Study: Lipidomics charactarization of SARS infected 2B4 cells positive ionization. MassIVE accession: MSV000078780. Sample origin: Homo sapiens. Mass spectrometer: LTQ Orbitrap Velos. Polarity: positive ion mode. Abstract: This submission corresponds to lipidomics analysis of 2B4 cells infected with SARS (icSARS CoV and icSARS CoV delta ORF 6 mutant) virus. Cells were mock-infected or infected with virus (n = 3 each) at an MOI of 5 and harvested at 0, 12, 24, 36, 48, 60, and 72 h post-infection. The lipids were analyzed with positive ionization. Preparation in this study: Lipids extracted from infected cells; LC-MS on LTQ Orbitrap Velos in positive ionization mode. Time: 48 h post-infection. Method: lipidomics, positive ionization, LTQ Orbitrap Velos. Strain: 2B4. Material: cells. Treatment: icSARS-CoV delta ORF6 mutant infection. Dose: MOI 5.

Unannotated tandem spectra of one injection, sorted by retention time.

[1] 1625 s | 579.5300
[
270.2603, 100.0;
562.4885, 39.8;
266.2554, 21.7;
561.4749, 14.2;
265.2137, 12.9;
239.2045, 9.2;
337.2610, 8.6;
523.3868, 8.4;
267.2159, 7.9;
240.2067, 7.9;
505.5081, 6.1;
322.2937, 5.9;
323.2937, 5.0;
237.1653, 4.9
]

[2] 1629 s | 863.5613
[
678.6115, 100.0;
845.6558, 65.4;
603.5453, 34.5;
652.6710, 30.0;
511.4380, 23.5;
510.4436, 17.6;
819.6714, 13.2;
539.3723, 10.4;
846.7001, 9.5;
827.6618, 8.8;
834.7030, 8.6;
649.6108, 6.3;
677.6376, 6.1;
583.5471, 4.3
]

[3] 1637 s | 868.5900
[
850.6071, 100.0;
683.6776, 14.6;
851.7475, 13.6;
832.6901, 10.8;
628.5643, 10.4;
184.0310, 10.3;
454.3312, 9.3;
508.3505, 6.1;
770.5960, 5.2;
809.7173, 4.8;
834.7489, 4.3;
833.6640, 3.5;
753.5860, 3.5;
523.5090, 3.5
]

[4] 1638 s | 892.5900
[
874.5854, 100.0;
707.4374, 34.7;
632.5437, 30.6;
857.6144, 22.8;
875.6086, 21.7;
630.6083, 14.5;
763.5441, 11.0;
863.7927, 10.8;
856.7252, 10.1;
631.6107, 9.5;
819.6406, 9.3;
564.3246, 9.1;
881.1559, 8.9;
745.4100, 8.4
]

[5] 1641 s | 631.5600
[
346.2418, 100.0;
345.2590, 69.6;
631.5682, 52.9;
290.2058, 23.9;
289.2037, 23.4;
556.5497, 22.7;
342.2925, 22.3;
267.2129, 22.0;
268.2138, 18.9;
347.2674, 18.7;
341.2914, 17.5;
163.0769, 16.7;
271.1949, 16.6;
272.2199, 16.0
]

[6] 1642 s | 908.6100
[
648.5574, 100.0;
890.6746, 87.5;
650.5686, 74.5;
879.7322, 73.1;
647.4946, 20.5;
282.9818, 18.9;
891.6924, 18.1;
712.6332, 17.4;
280.9938, 17.1;
649.5714, 15.7;
872.7861, 12.6;
723.6682, 11.1;
652.5639, 11.0;
628.6665, 10.9
]

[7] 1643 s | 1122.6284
[
857.5038, 100.0;
573.4228, 17.9;
1105.6377, 14.9;
289.1268, 10.8;
989.5624, 7.9;
759.4979, 7.5;
1007.5510, 7.1;
909.5760, 6.9;
741.4351, 6.8;
873.4877, 4.3;
493.3173, 3.5;
891.5795, 2.5;
475.2606, 2.4;
817.5234, 2.3
]

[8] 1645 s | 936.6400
[
751.4434, 100.0;
750.4523, 56.2;
676.5627, 51.0;
733.4315, 31.7;
695.3571, 24.6;
694.4338, 22.3;
901.6370, 22.3;
807.4897, 21.9;
789.5076, 15.1;
732.5330, 11.9;
282.9553, 9.7;
749.4042, 8.8;
845.6166, 8.2;
806.6365, 7.8
]

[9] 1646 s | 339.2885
[
95.0855, 100.0;
97.1011, 69.6;
121.1011, 68.7;
339.2933, 63.4;
135.1167, 63.0;
109.1011, 57.7;
107.0855, 34.5;
93.0699, 33.7;
149.1323, 28.8;
123.1167, 24.6;
111.1167, 24.2;
283.1672, 21.8;
323.2002, 20.2;
282.1609, 18.5
]

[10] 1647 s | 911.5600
[
651.5392, 100.0;
282.9572, 46.8;
629.5836, 23.7;
669.5716, 5.2;
652.1492, 4.1;
650.5770, 3.1;
649.5567, 2.0
]

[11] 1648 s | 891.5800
[
631.5852, 100.0;
630.6028, 31.4;
873.7076, 31.3;
629.6385, 17.7;
873.0673, 12.4;
862.7130, 11.7;
874.5507, 10.1;
539.3737, 7.6;
346.2922, 4.7;
855.8160, 4.7;
856.6083, 4.5;
649.6167, 4.2;
345.2408, 4.2;
567.3949, 3.6
]

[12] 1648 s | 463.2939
[
463.2939, 100.0;
427.3177, 38.9;
363.2055, 35.2;
327.2289, 3.6;
433.2834, 3.4;
445.2832, 1.9;
409.3067, 1.5;
397.3074, 0.9
]

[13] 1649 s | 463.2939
[
427.3200, 100.0;
363.1891, 70.3;
463.2942, 26.9;
445.3574, 19.3;
433.2837, 9.0;
407.2285, 8.2;
196.9652, 3.1;
446.2898, 2.4
]

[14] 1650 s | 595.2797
[
578.1981, 100.0;
239.1697, 34.3;
321.9609, 25.0
]

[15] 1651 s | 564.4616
[
270.2640, 100.0;
546.4799, 69.3;
321.1971, 28.7;
547.4460, 10.5;
382.2556, 4.2;
458.2738, 3.9;
508.3955, 3.4;
332.3006, 2.2;
398.1569, 2.1;
265.1405, 2.0
]

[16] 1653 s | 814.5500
[
629.5674, 100.0;
628.6235, 15.2;
796.5917, 12.5;
627.5789, 9.8;
594.4176, 4.2;
603.5647, 4.0;
630.3226, 3.9;
184.0027, 3.9
]

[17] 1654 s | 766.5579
[
748.5330, 100.0;
184.0134, 84.9;
749.5403, 81.5;
625.5449, 54.0;
706.5278, 26.7;
581.6731, 24.2;
495.4976, 19.4;
766.5665, 18.4;
731.5473, 13.6;
406.3419, 12.2;
521.4725, 11.1;
523.5253, 9.9;
732.6250, 9.2;
626.6183, 7.8
]

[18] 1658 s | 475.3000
[
363.1983, 100.0;
362.1955, 62.3;
307.1098, 55.5;
419.2271, 18.3;
306.1335, 18.2;
251.0461, 16.0;
419.2704, 10.1;
361.1917, 9.7;
418.2569, 5.2;
305.1322, 3.7;
266.2213, 2.6;
302.3395, 2.4;
342.8122, 2.3;
328.0540, 2.3
]

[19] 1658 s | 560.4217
[
542.4218, 100.0;
543.4359, 50.2;
504.3541, 41.1;
525.3403, 13.9;
514.3911, 12.0;
251.1248, 11.8;
524.3871, 11.6;
522.3809, 8.4;
518.4254, 7.2;
500.4907, 6.7;
473.3898, 6.5;
417.3184, 6.4;
530.5135, 6.3;
362.3027, 4.4
]

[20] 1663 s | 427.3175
[
327.2308, 100.0;
409.3447, 29.0;
397.3402, 15.7;
371.2472, 13.5;
345.2633, 6.1;
381.3541, 3.4;
410.3660, 3.2;
328.1577, 3.1;
408.4183, 2.7;
341.1450, 2.5;
353.2111, 2.4
]

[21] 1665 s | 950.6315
[
765.3721, 100.0;
709.3892, 83.3;
653.2830, 34.7;
747.4595, 21.8;
821.3962, 16.3;
708.7615, 10.4;
597.3111, 9.4;
803.5928, 8.9;
691.3735, 8.9;
859.5616, 6.3;
766.1362, 4.5;
543.2874, 4.1;
877.5432, 2.8;
932.6300, 2.7
]

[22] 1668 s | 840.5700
[
655.6042, 100.0;
822.6158, 16.0;
654.6301, 15.3;
653.6064, 9.6;
629.6194, 4.9;
184.0150, 2.7;
804.6245, 2.3;
806.6285, 2.3;
298.2897, 2.2
]

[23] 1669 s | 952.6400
[
767.4197, 100.0;
711.3571, 76.4;
710.4087, 65.0;
766.5503, 63.2;
749.5344, 34.4;
692.5258, 31.0;
654.3647, 23.4;
655.3401, 22.3;
823.5670, 17.8;
709.5491, 17.1;
748.4767, 12.6;
822.4750, 12.1;
693.4476, 11.8;
934.6617, 9.9
]

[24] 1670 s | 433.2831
[
433.2835, 100.0;
397.3071, 48.8;
363.2055, 37.6;
377.1870, 10.1;
327.2289, 9.9;
321.1248, 9.6;
315.2284, 3.8;
98.9842, 2.4;
265.0620, 2.3;
351.2050, 1.7;
376.1750, 1.6;
377.2605, 1.0
]

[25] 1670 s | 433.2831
[
377.2005, 100.0;
363.2150, 63.6;
397.3225, 36.8;
415.3406, 7.9;
320.9211, 4.1;
376.2471, 3.4;
322.9470, 3.0;
416.3164, 2.9;
398.3222, 2.1
]

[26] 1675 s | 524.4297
[
270.2387, 100.0;
506.3959, 19.7;
524.4335, 16.5;
507.3911, 9.5;
271.2248, 5.5;
486.4074, 2.8;
485.4177, 2.3;
281.1373, 2.3;
505.4513, 2.0
]

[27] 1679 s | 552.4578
[
535.4807, 100.0;
534.4891, 36.8;
298.2689, 36.2;
342.2110, 4.5;
496.2793, 2.6;
270.2340, 2.2;
281.1526, 2.0
]

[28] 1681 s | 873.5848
[
184.0729, 100.0;
283.0185, 56.5;
185.0769, 13.1;
591.5330, 11.6;
269.2254, 5.3;
95.0860, 4.0;
610.3738, 2.9;
730.9220, 2.8;
375.2571, 2.7;
220.2233, 2.5;
569.3955, 2.5;
120.9650, 2.5;
177.9803, 2.5;
208.8834, 2.5
]

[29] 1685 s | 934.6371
[
749.3845, 100.0;
693.3257, 36.1;
731.4863, 23.4;
805.3780, 18.4;
899.6769, 13.2;
787.5553, 9.6;
674.5624, 8.2;
527.2832, 8.0;
843.5593, 6.2;
637.2844, 5.5;
675.4349, 4.9;
916.6403, 4.8;
861.5999, 4.8;
286.9966, 3.1
]

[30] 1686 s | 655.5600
[
341.2828, 100.0;
371.2732, 99.9;
638.2991, 36.0;
203.1174, 31.5;
267.2496, 29.5;
297.2203, 28.4;
201.1100, 21.1;
315.2386, 20.6;
599.4138, 20.6;
215.1196, 20.5;
145.0356, 20.0;
637.5280, 19.3;
342.2469, 19.0;
581.5143, 16.8
]

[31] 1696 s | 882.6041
[
864.5887, 100.0;
627.5552, 57.1;
622.4777, 47.9;
865.6684, 30.7;
184.0320, 20.2;
847.5535, 17.2;
795.6245, 17.0;
544.3404, 16.1;
697.5062, 13.7;
283.0240, 11.2;
621.5984, 9.8;
623.5765, 9.5;
724.4875, 8.7;
784.7150, 8.6
]

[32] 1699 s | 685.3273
[
668.4103, 100.0;
667.4747, 48.9;
184.0169, 44.2;
629.2490, 13.8;
430.0877, 11.1;
650.4308, 9.7;
429.1765, 7.8;
185.1004, 7.1;
655.5261, 6.1;
596.8190, 6.0;
551.4026, 5.9;
649.5558, 5.0;
669.1639, 4.2;
626.6801, 3.9
]

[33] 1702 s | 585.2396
[
568.1596, 100.0;
211.1483, 26.5;
339.9984, 16.9;
566.6689, 2.0
]

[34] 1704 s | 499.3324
[
443.2700, 100.0;
387.2077, 20.1;
499.3291, 10.1
]

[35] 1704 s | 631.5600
[
342.3134, 100.0;
341.3246, 73.7;
343.3152, 30.1;
346.2756, 12.7;
293.2957, 10.0;
345.2729, 9.2;
272.2281, 7.9;
265.2211, 7.5;
271.2304, 6.8;
557.5491, 4.5;
349.3114, 4.4;
290.2499, 3.5;
613.5318, 3.3;
347.2993, 2.9
]

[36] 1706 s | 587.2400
[
570.1271, 100.0;
211.1611, 14.0;
342.0844, 11.0;
568.7522, 4.8;
212.1709, 4.4;
213.2086, 3.1;
340.0812, 2.7;
341.0340, 2.6;
570.7390, 2.3
]

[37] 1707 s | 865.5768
[
680.6221, 100.0;
847.6156, 90.5;
654.6063, 49.0;
605.6555, 28.1;
491.5931, 26.6;
653.5762, 15.1;
829.7526, 13.1;
679.9139, 11.7;
652.6934, 10.4;
184.0473, 9.8;
848.5932, 9.7;
473.6646, 9.4;
655.6469, 7.7;
819.6379, 7.6
]

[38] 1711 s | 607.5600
[
607.5637, 100.0;
266.2208, 66.2;
265.2090, 65.0;
589.4832, 57.9;
267.2245, 36.1;
268.2326, 24.8;
532.5349, 20.7;
322.2661, 18.3;
247.2030, 14.9;
248.2105, 14.4;
321.2578, 13.1;
551.3700, 12.6;
184.0267, 10.4;
533.5350, 8.6
]

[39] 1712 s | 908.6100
[
648.5704, 100.0;
890.6522, 52.5;
650.5675, 31.7;
647.6541, 28.0;
712.7165, 24.3;
879.6602, 19.6;
283.0242, 19.4;
873.6141, 16.2;
649.4744, 15.7;
891.6841, 12.9;
872.7225, 10.0;
849.6172, 9.6;
723.6167, 9.4;
570.4021, 9.3
]

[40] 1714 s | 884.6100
[
866.6586, 100.0;
624.5445, 28.2;
867.6706, 21.0;
282.9889, 18.4;
849.7122, 16.0;
625.6374, 12.2;
848.6446, 11.7;
510.2137, 11.4;
627.5690, 10.7;
628.6243, 10.7;
184.0026, 10.3;
766.8198, 9.5;
307.3165, 7.3;
856.8239, 7.0
]

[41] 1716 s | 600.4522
[
313.2296, 100.0;
314.2346, 56.4;
544.3998, 40.5;
583.3952, 30.2;
582.3007, 27.1;
543.4272, 13.1;
269.1840, 8.1;
270.1870, 7.8;
203.0925, 4.2;
453.3539, 3.3;
343.2984, 3.3;
565.3708, 3.2;
263.2374, 2.8;
488.3869, 2.8
]

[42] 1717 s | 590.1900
[
573.4105, 100.0;
572.5914, 34.6;
571.6995, 16.2;
449.4734, 9.9;
273.3228, 7.2;
534.4484, 6.7;
530.5199, 6.3;
313.3238, 6.1;
554.4951, 5.5;
531.4382, 5.2;
265.2369, 4.6;
555.4851, 4.5;
533.4124, 4.5;
339.1849, 3.7
]

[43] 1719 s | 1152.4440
[
1134.7886, 100.0;
1133.8508, 35.8;
606.7609, 34.1;
1124.8809, 32.7;
1096.6964, 25.0;
723.8251, 22.3;
1099.4524, 17.2;
970.9598, 16.8;
1040.6027, 16.5;
679.0648, 15.8;
753.6188, 12.9;
652.6850, 12.7;
886.5745, 12.6;
416.1211, 12.3
]

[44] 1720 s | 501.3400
[
444.2977, 100.0;
445.2787, 72.9;
443.3502, 14.6;
191.0905, 2.6
]

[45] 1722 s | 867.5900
[
849.6162, 100.0;
656.6052, 40.2;
682.7070, 23.9;
689.4610, 16.9;
607.6102, 12.8;
627.6002, 10.8;
850.6064, 10.2;
769.5232, 10.0;
585.5859, 9.5;
184.0252, 9.0;
807.7437, 7.0;
655.6295, 7.0;
688.5258, 7.0;
831.5663, 6.2
]

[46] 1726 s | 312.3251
[
312.3232, 100.0;
294.3198, 26.6;
295.2457, 10.9;
256.2162, 5.9;
238.2565, 5.1;
277.2933, 4.3;
284.3328, 3.7;
183.0883, 3.5;
276.2996, 3.1;
270.1814, 2.7;
242.2328, 2.6;
192.2163, 2.3;
293.2419, 2.2;
237.2367, 2.1
]

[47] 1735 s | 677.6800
[
339.3228, 100.0;
338.3204, 51.4;
340.3035, 48.2;
184.0160, 17.4;
621.3727, 9.0;
659.4880, 4.9;
660.4803, 4.7;
322.2895, 4.4;
603.3955, 3.9;
321.2897, 3.9;
617.5105, 3.1;
185.0153, 2.8;
340.9445, 2.4;
323.3005, 2.0
]

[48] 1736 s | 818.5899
[
800.6129, 100.0;
784.6309, 43.9;
184.0081, 17.2;
633.6111, 11.1;
801.5201, 6.9;
676.4802, 3.6;
782.6707, 2.0
]

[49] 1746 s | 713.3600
[
696.3784, 100.0;
579.4823, 75.1;
578.4846, 37.3;
695.6227, 20.0;
650.3356, 12.4;
657.4268, 5.5;
577.5909, 5.0;
678.3843, 3.1;
375.3525, 3.0;
337.3702, 2.8;
393.1822, 2.6;
683.4833, 2.3;
299.2527, 2.3;
298.3068, 2.3
]

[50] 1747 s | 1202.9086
[
1184.8888, 100.0;
1167.9377, 72.6;
1017.6412, 68.7;
1185.9431, 60.6;
864.7000, 55.4;
1129.7291, 54.9;
1111.9802, 47.8;
613.5091, 39.5;
523.3309, 38.1;
1158.6890, 29.3;
830.6710, 29.1;
929.6578, 29.1;
809.4182, 27.9;
908.8721, 27.7
]

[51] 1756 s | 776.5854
[
758.6209, 100.0;
184.0191, 66.8;
591.5634, 55.3;
577.5564, 9.3;
592.2300, 2.9;
185.0052, 2.2
]

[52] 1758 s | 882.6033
[
622.5367, 100.0;
864.8241, 66.5;
865.8410, 48.3;
544.6132, 35.1;
863.8150, 35.0;
795.5982, 29.8;
607.6769, 23.3;
683.6076, 22.7;
858.2548, 21.2;
598.4088, 15.9;
627.6495, 14.9;
321.2682, 13.8;
283.0938, 13.7;
697.6439, 12.7
]

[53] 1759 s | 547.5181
[
210.1640, 100.0;
530.5197, 81.0;
227.1963, 36.1;
529.6388, 5.0;
512.5172, 3.4;
531.1863, 3.2;
209.1808, 2.3
]

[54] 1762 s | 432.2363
[
312.2972, 100.0;
311.2935, 27.1;
313.3017, 23.9;
376.2114, 17.4;
98.9840, 11.0;
377.1866, 6.4;
375.2066, 5.7;
326.9293, 3.6;
231.0287, 3.5;
418.9407, 3.4;
109.9122, 3.0;
313.2344, 2.9;
334.2647, 2.8;
278.0481, 2.8
]

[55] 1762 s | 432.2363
[
312.2797, 100.0;
376.2330, 29.1;
311.2707, 28.8;
415.2130, 28.0;
313.2441, 13.8;
414.3080, 12.3;
413.4998, 9.5;
320.9083, 8.3;
375.2460, 7.3;
345.3504, 5.5;
377.1989, 4.3;
322.9360, 2.6;
361.2942, 2.6;
344.0422, 2.1
]

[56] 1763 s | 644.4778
[
359.2704, 100.0;
341.2668, 79.4;
132.0728, 50.0;
285.2211, 47.0;
626.5438, 43.3;
627.4345, 31.0;
360.3436, 28.9;
267.2963, 26.0;
191.0802, 25.4;
342.2866, 22.1;
303.2751, 21.7;
569.6265, 14.9;
588.5286, 14.7;
286.1660, 14.0
]

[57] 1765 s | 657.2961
[
622.2551, 100.0;
640.1899, 62.6;
622.9009, 3.8;
370.3225, 3.7;
371.2905, 3.4;
372.2761, 3.4;
369.3167, 3.3;
342.2760, 2.9;
341.2972, 2.6;
638.6349, 2.6
]

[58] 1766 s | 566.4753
[
548.4857, 100.0;
298.2778, 17.9;
549.4752, 9.8;
510.3547, 4.0;
295.1216, 3.9;
356.2153, 3.1;
271.2275, 2.6;
270.3199, 2.5;
316.3059, 2.3
]

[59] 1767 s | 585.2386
[
568.1687, 100.0;
211.1566, 23.4;
340.0005, 16.1;
529.4523, 8.4;
566.5466, 4.1
]

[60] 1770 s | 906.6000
[
888.6169, 100.0;
646.5856, 68.6;
889.7706, 34.5;
846.5555, 25.0;
631.1644, 20.5;
877.7693, 18.7;
862.5794, 17.6;
591.7053, 17.5;
283.1257, 15.3;
765.5787, 15.0;
845.4577, 12.6;
693.1597, 12.6;
607.5776, 11.2;
184.0665, 10.9
]

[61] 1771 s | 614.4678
[
597.4399, 100.0;
327.2673, 78.7;
596.5208, 77.7;
328.3190, 37.4;
558.3691, 33.6;
269.2466, 32.4;
579.5049, 24.2;
595.7664, 20.8;
270.2557, 13.1;
358.1829, 12.1;
513.3840, 9.7;
287.2105, 9.3;
203.2085, 9.1;
357.0876, 9.0
]

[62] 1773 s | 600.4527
[
313.2704, 100.0;
314.2615, 71.9;
583.4709, 36.4;
582.5170, 30.1;
513.4443, 13.7;
269.2068, 12.3;
544.4170, 11.2;
270.2165, 9.0;
344.4129, 5.5;
581.6165, 5.4;
453.4047, 5.0;
325.2411, 5.0;
242.2144, 4.1;
287.2687, 3.7
]

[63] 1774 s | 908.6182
[
648.6313, 100.0;
890.5250, 58.4;
650.6176, 27.3;
891.6458, 21.0;
283.0887, 20.6;
647.6309, 17.5;
255.2364, 15.7;
879.7612, 14.0;
591.5417, 13.1;
626.6030, 11.7;
570.4993, 11.3;
872.7241, 10.2;
227.1741, 10.0;
873.6901, 8.7
]

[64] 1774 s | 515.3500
[
459.2924, 100.0;
458.2902, 27.3;
403.2318, 18.3;
402.2267, 13.9;
415.3181, 7.8;
433.3268, 5.5;
333.2372, 5.3;
270.2797, 5.1;
363.2459, 4.6;
403.1904, 3.5;
349.6989, 2.1
]

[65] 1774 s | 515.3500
[
458.3247, 100.0;
459.2686, 88.1;
457.3745, 13.2;
459.9212, 4.0
]

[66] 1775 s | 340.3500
[
322.3231, 100.0;
304.3051, 53.1;
323.3293, 43.0;
305.2930, 20.0;
269.2567, 4.1;
241.2238, 4.0;
255.2419, 3.4;
283.2639, 3.3;
321.3709, 3.1;
227.1953, 2.8;
303.3316, 2.7;
213.1955, 2.6;
199.1478, 2.5;
135.0922, 2.3
]

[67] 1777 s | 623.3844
[
511.2607, 100.0;
455.1970, 48.7;
567.3235, 29.4;
399.1350, 7.0;
184.0734, 5.1;
384.8627, 4.1;
136.9372, 4.0;
222.0985, 4.0;
353.8345, 3.9;
104.0344, 3.7;
393.0731, 3.5;
122.1581, 3.3
]

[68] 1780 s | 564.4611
[
270.2709, 100.0;
546.4616, 35.7;
508.4381, 27.4;
316.3147, 19.0;
265.1158, 7.6;
423.4008, 7.5;
332.3342, 5.6;
547.4422, 3.9;
254.2567, 3.4;
321.1925, 2.6
]

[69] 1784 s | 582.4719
[
372.3188, 100.0;
298.2982, 67.5;
564.4949, 59.4;
373.3120, 58.0;
316.3178, 57.2;
565.4674, 5.4;
526.3170, 5.1;
354.2982, 3.9;
456.3425, 3.8;
342.2719, 3.6;
311.1754, 2.8;
295.1833, 2.7;
299.2208, 2.3
]

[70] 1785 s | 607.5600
[
298.2979, 100.0;
266.2155, 76.6;
265.2126, 76.3;
551.3545, 59.8;
267.2168, 49.8;
268.2248, 30.2;
590.5214, 29.6;
589.4718, 21.2;
532.5356, 20.2;
322.2568, 18.6;
248.2050, 16.9;
247.1997, 16.4;
321.2480, 15.8;
533.5258, 11.6
]

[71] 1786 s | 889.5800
[
629.5653, 100.0;
282.9568, 52.5;
871.6277, 30.4;
607.5829, 19.0;
628.5584, 18.0;
283.9558, 14.3;
285.0695, 13.0;
505.2546, 12.3;
627.5313, 12.2;
605.5192, 10.5;
606.6221, 10.3;
872.5565, 5.5;
341.3326, 5.0;
845.6385, 3.9
]

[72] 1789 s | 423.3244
[
367.2402, 100.0;
405.3243, 55.1;
408.2745, 33.9;
395.3343, 12.0;
406.3463, 11.1;
311.2047, 6.5;
339.2665, 5.6;
353.2228, 3.6;
349.1805, 3.2;
387.2617, 3.0;
357.3768, 2.6;
243.2182, 2.5;
325.1886, 2.4;
297.1721, 2.4
]

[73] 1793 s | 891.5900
[
706.6072, 100.0;
631.6209, 73.7;
873.6655, 73.3;
539.4518, 20.0;
874.6236, 16.7;
705.6626, 14.1;
862.5770, 13.8;
507.3275, 11.9;
505.2610, 11.4;
607.4697, 10.5;
630.6551, 9.0;
831.6079, 8.7;
856.6337, 7.9;
855.6020, 7.6
]

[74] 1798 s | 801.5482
[
219.1219, 100.0;
184.0078, 30.9;
784.5150, 30.1;
783.6387, 23.4;
782.6213, 13.3;
620.4246, 8.3;
580.4196, 7.8;
728.4677, 7.3;
203.0819, 6.5;
621.4509, 6.1;
581.3903, 5.0;
765.6171, 3.1;
616.5516, 3.1;
560.2582, 2.9
]

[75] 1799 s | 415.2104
[
270.2789, 100.0;
171.1379, 94.1;
271.2823, 17.7;
172.1412, 9.1;
119.0855, 4.4;
288.2898, 2.2
]

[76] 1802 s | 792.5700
[
607.6005, 100.0;
606.6201, 18.8;
774.6077, 15.1;
605.6015, 13.9;
184.0332, 8.3;
608.2733, 4.3;
758.6030, 4.1;
651.5982, 3.8;
408.3062, 2.0
]

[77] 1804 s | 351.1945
[
295.1196, 100.0;
333.2415, 46.3;
281.1439, 22.2;
239.0287, 8.1;
315.2278, 7.0;
305.3453, 6.8;
334.2737, 5.2;
277.2012, 4.9;
225.1043, 4.5;
267.2792, 4.2;
307.2510, 3.5;
323.3310, 3.1;
309.2776, 2.7;
121.0652, 2.6
]

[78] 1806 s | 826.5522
[
184.0731, 100.0;
341.3045, 19.8;
627.5338, 10.9;
102.0549, 4.6;
185.0766, 3.3;
95.0856, 3.0;
203.1791, 2.8;
255.2314, 2.7;
119.0854, 2.5;
227.2001, 2.5;
133.1011, 2.2
]

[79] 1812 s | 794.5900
[
184.0131, 100.0;
609.5886, 79.2;
776.5615, 72.8;
523.4810, 50.2;
607.6088, 39.6;
653.5768, 38.6;
549.5237, 28.3;
521.4739, 24.0;
408.2831, 22.6;
777.6533, 22.1;
436.3873, 19.9;
608.5738, 19.0;
495.4954, 16.3;
390.3087, 14.6
]

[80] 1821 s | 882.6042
[
864.5969, 100.0;
622.5817, 83.7;
865.6971, 22.7;
795.6011, 22.0;
184.0661, 18.2;
621.5875, 14.1;
784.6856, 14.1;
283.0834, 13.0;
846.6960, 12.6;
847.6652, 12.0;
683.5630, 11.8;
600.5915, 11.2;
623.6450, 10.4;
779.3988, 10.1
]

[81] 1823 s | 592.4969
[
592.4927, 100.0;
104.1069, 57.2;
298.3101, 32.5;
184.0731, 10.1;
321.2054, 8.4;
574.4825, 4.9;
124.9997, 1.8;
95.0855, 1.5
]

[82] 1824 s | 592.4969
[
298.2837, 100.0;
574.5099, 41.0;
321.1951, 18.7;
575.3104, 7.0;
265.1767, 4.6
]

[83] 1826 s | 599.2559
[
582.2406, 100.0;
313.2375, 58.8;
225.1603, 37.2;
339.9758, 21.6;
581.6107, 16.9;
543.3817, 5.4;
580.7128, 4.4;
269.2491, 4.4;
203.0979, 2.7
]

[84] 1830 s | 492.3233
[
124.9997, 100.0;
184.0731, 98.8;
286.2736, 63.6;
270.2788, 53.9;
210.1848, 19.4;
310.2373, 18.4;
380.1717, 10.5;
436.2316, 8.5;
288.2903, 8.1;
118.0866, 7.1;
474.4303, 6.8;
177.0908, 6.2;
254.2825, 5.3;
256.2625, 5.2
]

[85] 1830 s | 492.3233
[
475.3098, 100.0;
474.3962, 28.7;
436.2654, 25.7;
286.2305, 22.3;
270.2346, 10.6;
483.5363, 9.0;
184.0163, 7.0;
435.2159, 6.5;
288.2338, 5.8;
473.4298, 5.3;
210.1599, 5.2;
456.3945, 3.1;
310.2551, 3.1;
422.2965, 3.0
]

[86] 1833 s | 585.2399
[
568.0720, 100.0;
211.1570, 25.6;
529.3256, 19.2;
340.0130, 15.8;
566.6025, 9.1;
298.3047, 4.8;
297.2212, 4.3;
528.2878, 4.3;
269.0514, 3.4;
568.8248, 2.7;
549.3997, 2.5;
473.2678, 2.2;
325.2358, 2.1;
279.2990, 2.1
]

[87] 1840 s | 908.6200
[
648.6135, 100.0;
890.7321, 35.5;
650.6042, 22.7;
647.5432, 15.0;
283.0668, 12.1;
891.7753, 10.7;
626.6686, 10.6;
821.6646, 6.3;
342.3113, 5.2;
607.6628, 5.1;
284.0653, 3.9;
570.4965, 3.7;
764.4637, 3.4;
872.7656, 3.3
]

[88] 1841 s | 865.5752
[
184.0730, 100.0;
289.0842, 14.8;
185.0769, 10.6;
204.0323, 4.5;
151.8469, 4.4;
776.5649, 4.4;
723.1689, 4.1;
269.2600, 4.1;
379.4032, 4.1;
848.4360, 3.9;
113.9307, 3.8;
283.7394, 3.8;
682.8149, 3.7;
174.9046, 3.7
]

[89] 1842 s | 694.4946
[
184.0729, 100.0;
495.2637, 12.3;
551.3267, 10.8;
262.2541, 9.6;
185.0766, 6.6;
250.9205, 6.0;
301.2938, 5.9;
236.7799, 5.8;
244.8278, 5.6;
150.1193, 5.5;
352.8298, 5.2;
347.0219, 5.0;
624.6445, 4.9;
446.4787, 4.8
]

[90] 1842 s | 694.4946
[
607.4108, 100.0;
676.6152, 34.6;
337.3192, 33.6;
638.4199, 31.4;
184.0049, 28.6;
514.5397, 15.7;
319.3059, 11.4;
677.5133, 9.0;
309.0349, 8.8;
355.3369, 7.0;
637.3397, 6.8;
185.0622, 6.7;
659.5113, 5.6;
311.2903, 5.3
]

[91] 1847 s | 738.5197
[
184.0730, 100.0;
132.1381, 39.9;
185.0764, 13.9;
186.0775, 4.7;
218.1024, 4.0;
155.0096, 2.5;
738.5153, 2.1
]
